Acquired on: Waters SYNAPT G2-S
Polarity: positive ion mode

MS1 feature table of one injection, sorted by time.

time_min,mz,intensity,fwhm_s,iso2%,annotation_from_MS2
4.93,163.075,3.1e3,21,-,
4.99,165.091,3.7e3,24,-,C10H13O2+
4.99,537.228,3.4e3,16,-,
5.07,369.150,3.6e4,15,-,
5.07,330.226,3.4e4,15,-,
5.07,452.188,1.3e4,24,-,
5.07,193.120,3.9e3,15,-,
5.07,391.132,3.7e3,15,-,
5.07,311.147,2.6e3,15,-,
5.12,267.119,1.1e5,12,-,
5.12,303.085,2.1e4,28,-,
5.12,209.116,1.3e4,12,-,
5.12,283.085,8.1e3,20,-,
5.12,289.101,6.4e3,12,-,
5.12,501.097,6.2e3,20,-,
5.12,203.106,4.5e3,12,-,
5.12,298.048,4.1e3,24,-,
5.12,191.106,3.4e3,12,-,
5.12,149.096,2.9e3,16,-,
5.18,181.085,3.6e3,16,-,
5.26,451.178,4.3e3,23,-,
5.26,137.987,3.5e3,229,-,
5.32,195.911,4.3e3,92,-,
5.40,286.200,8.6e5,13,-,
5.40,227.126,2.8e4,13,-,
5.40,249.108,5.1e3,16,-,
5.40,407.165,4.7e3,13,-,
5.40,297.165,4.4e3,28,-,
5.40,370.220,3.0e3,31,-,
5.53,363.103,3.9e3,12,-,
5.53,223.093,3.2e3,20,-,
5.59,170.060,7.9e4,12,-,
5.59,463.154,3.0e4,16,-,
5.59,151.075,1.1e4,20,-,
5.59,247.132,5.4e3,12,-,
5.59,115.054,3.4e3,12,-,
5.59,240.063,3.3e3,12,-,
5.65,221.153,4.7e3,15,-,
5.65,393.113,4.3e3,20,-,
5.73,328.210,1.2e4,28,-,
5.73,407.165,4.8e3,20,-,
5.73,341.119,3.3e3,35,-,
5.73,113.964,2.6e3,222,-,
5.78,371.166,7.4e3,28,-,
5.78,452.189,5.3e3,17,-,
5.86,286.200,1.5e4,12,-,
5.86,267.120,1.4e4,17,-,
5.86,459.217,7.4e3,40,-,
5.86,125.096,6.9e3,17,-,
5.86,311.144,6.6e3,13,-,
5.86,247.094,5.6e3,17,-,
5.86,486.230,2.6e3,24,-,
5.92,454.204,6.1e4,20,-,
5.92,278.174,3.7e4,15,-,
5.92,476.187,1.5e4,44,-,
5.92,501.227,4.5e3,20,-,
5.92,276.157,3.9e3,21,-,
6.00,295.204,2.4e4,20,-,
6.00,566.261,1.8e4,24,-,
6.00,469.201,1.6e4,15,-,
6.00,463.154,4.8e3,15,-,
6.00,581.230,4.3e3,24,-,
6.00,235.168,4.3e3,15,-,
6.00,293.170,3.2e3,20,-,
6.00,467.185,3.1e3,20,-,
6.00,423.161,3.0e3,20,-,
6.06,330.226,1.1e5,20,-,
6.06,288.215,3.9e4,15,-,
6.06,165.091,2.4e4,17,-,
6.06,369.150,1.1e4,24,-,
6.06,478.172,1.0e4,12,-,
6.06,203.106,6.8e3,17,-,
6.06,247.132,5.0e3,17,-,
6.06,372.236,4.3e3,12,-,
6.06,137.096,3.4e3,20,-,
6.06,201.126,3.0e3,17,-,
6.06,229.142,2.7e3,20,-,
6.12,435.196,1.0e4,15,-,
6.12,455.222,9.9e3,15,-,
6.12,411.197,6.1e3,34,-,
6.12,167.106,3.7e3,15,-,
6.12,221.153,2.7e3,61,-,
6.20,310.200,9.1e5,17,-,
6.20,464.189,4.3e5,13,-,C23H30NO9+
6.20,347.220,9.7e4,33,-,
6.20,565.258,6.2e4,17,-,
6.20,563.243,5.5e4,24,-,C27H40NaO11+
6.20,331.226,5.3e4,25,-,
6.20,329.209,4.4e4,20,-,
6.20,145.065,2.7e4,13,-,
6.20,251.126,2.4e4,17,-,
6.20,271.204,1.6e4,29,-,
6.20,349.234,1.3e4,32,-,
6.20,249.111,1.2e4,20,-,
6.20,507.256,1.2e4,29,-,
6.20,247.093,1.0e4,17,-,
6.20,525.266,8.4e3,17,-,
6.20,317.209,7.4e3,20,-,
6.20,163.075,7.2e3,20,-,
6.20,253.194,6.7e3,32,-,
6.20,273.108,6.7e3,25,-,
6.20,115.054,6.3e3,13,-,
6.20,299.201,5.9e3,20,-,
6.20,455.185,5.9e3,20,-,
6.20,159.116,5.6e3,20,-,
6.20,147.080,5.3e3,37,-,
6.20,269.189,4.8e3,22,-,
6.20,207.101,4.8e3,25,-,
6.20,117.070,4.7e3,24,-,
6.20,161.096,4.2e3,17,-,
6.20,121.101,4.1e3,29,-,
6.20,385.144,3.9e3,29,-,
6.20,131.085,3.9e3,25,-,
6.20,377.193,3.4e3,29,-,
6.20,205.121,3.4e3,20,-,
6.20,119.086,3.2e3,69,-,
6.20,245.115,3.1e3,34,-,
6.20,105.070,2.7e3,54,-,
6.26,300.216,3.1e5,12,-,C16H30NO4+
6.26,313.217,4.5e4,20,-,
6.26,486.170,2.4e4,29,-,
6.26,291.119,1.6e4,17,-,
6.26,449.175,1.1e4,20,-,
6.26,332.183,9.6e3,20,-,
6.26,253.142,8.6e3,17,-,
6.26,351.140,6.8e3,12,-,
6.26,302.220,6.1e3,24,-,
6.26,217.031,4.6e3,17,-,
6.26,334.198,4.3e3,24,-,
6.26,149.096,4.2e3,32,-,
6.26,187.148,4.1e3,17,-,
6.26,263.125,4.0e3,17,-,
6.26,139.112,3.9e3,12,-,
6.26,233.152,3.8e3,17,-,
6.26,275.124,3.5e3,17,-,
6.34,457.201,3.5e4,17,-,
6.34,281.135,2.8e4,17,-,
6.34,477.170,1.6e4,13,-,
6.34,411.160,1.6e4,17,-,
6.34,437.176,1.1e4,22,-,
6.34,297.166,1.1e4,17,-,
6.34,358.256,7.3e3,17,-,
6.34,223.168,7.3e3,22,-,
6.34,191.105,5.8e3,37,-,
6.34,292.190,5.1e3,34,-,
6.34,235.131,5.0e3,29,-,
6.34,237.109,4.5e3,25,-,
6.34,205.158,4.4e3,29,-,
6.34,145.101,4.4e3,22,-,
6.34,287.199,4.0e3,29,-,
6.34,261.147,3.9e3,37,-,
6.34,549.263,3.5e3,46,-,
6.34,281.171,3.5e3,29,-,
6.34,503.222,3.0e3,34,-,
6.34,195.137,2.9e3,17,-,
6.34,479.178,2.8e3,29,-,
6.34,133.101,2.7e3,78,-,
6.34,135.117,2.6e3,62,-,
6.40,288.158,1.4e5,17,-,
6.40,365.119,4.0e4,17,-,
6.40,310.139,1.2e4,24,-,
6.40,199.021,1.2e4,29,-,
6.40,165.091,1.1e4,17,-,
6.40,493.164,5.3e3,17,-,
6.40,189.089,5.2e3,41,-,
6.40,409.144,3.5e3,20,-,
6.40,301.140,2.6e3,17,-,
6.48,367.134,6.2e4,12,-,
6.48,201.054,1.5e4,17,-,
6.48,204.086,1.3e4,20,-,
6.48,123.117,1.3e4,16,-,
6.48,389.117,8.4e3,16,-,
6.48,490.203,7.8e3,37,-,
6.48,151.111,5.8e3,24,-,
6.48,349.124,5.4e3,32,-,
6.48,413.176,5.1e3,41,-,
6.48,413.263,3.4e3,94,-,
6.48,279.156,3.2e3,29,-,
6.54,293.135,1.1e4,17,-,
6.54,277.141,1.0e4,17,-,
6.54,414.297,8.9e3,12,-,
6.54,267.121,5.4e3,34,-,
6.54,237.147,3.0e3,37,-,
6.54,354.225,3.0e3,25,-,
6.54,305.171,2.7e3,17,-,
6.54,349.197,2.6e3,20,-,
6.60,354.099,8.1e4,16,-,C16H20NO6S+
6.60,274.143,3.4e4,29,-,
6.60,291.119,2.6e4,24,-,
6.60,296.124,1.8e4,17,-,
6.60,356.241,1.6e4,20,-,
6.60,344.241,1.3e4,16,-,
6.60,412.282,1.1e4,16,-,
6.60,435.196,9.8e3,16,-,
6.60,430.292,9.3e3,16,-,
6.60,529.257,6.5e3,16,-,
6.60,201.163,4.4e3,16,-,
6.60,233.116,3.7e3,32,-,
6.60,337.250,3.5e3,34,-,
6.60,415.190,3.5e3,37,-,
